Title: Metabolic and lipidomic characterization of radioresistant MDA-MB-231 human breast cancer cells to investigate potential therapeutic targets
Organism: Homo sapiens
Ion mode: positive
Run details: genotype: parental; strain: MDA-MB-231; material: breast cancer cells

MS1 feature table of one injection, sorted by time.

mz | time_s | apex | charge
615.4 | 24 | 2.0e4 | -
824.0 | 24 | 1.9e4 | -
831.7 | 24 | 1.8e4 | -
748.5 | 24 | 1.7e4 | -
784.8 | 24 | 3.3e4 | -
627.0 | 24 | 3.1e4 | -
592.4 | 24 | 3.0e4 | -
834.1 | 24 | 2.4e4 | -
897.0 | 24 | 1.7e4 | 1
508.6 | 24 | 2.9e4 | -
1168.3 | 24 | 2.4e4 | -
792.3 | 24 | 2.3e4 | -
686.1 | 24 | 2.2e4 | -
793.0 | 24 | 2.1e4 | -
590.8 | 24 | 2.0e4 | -
642.9 | 24 | 2.0e4 | -
837.3 | 24 | 1.9e4 | -
1026.2 | 24 | 1.8e4 | -
1040.8 | 24 | 1.7e4 | -
1027.9 | 24 | 1.7e4 | -
763.7 | 24 | 1.7e4 | -
1033.0 | 24 | 1.6e4 | -
764.5 | 24 | 1.6e4 | -
834.3 | 24 | 2.8e4 | -
626.9 | 24 | 2.7e4 | 1
532.2 | 24 | 2.5e4 | 1
1037.9 | 24 | 1.8e4 | -
721.7 | 24 | 1.7e4 | -
1019.9 | 24 | 1.6e4 | -
1029.7 | 24 | 1.6e4 | -
611.5 | 24 | 3.3e4 | -
734.6 | 24 | 3.1e4 | -
840.9 | 24 | 1.8e4 | -
784.6 | 24 | 3.5e4 | -
704.5 | 24 | 2.5e4 | -
706.5 | 24 | 2.2e4 | -
576.2 | 24 | 2.2e4 | -
822.2 | 24 | 2.1e4 | -
616.8 | 24 | 1.8e4 | -
811.6 | 24 | 1.8e4 | -
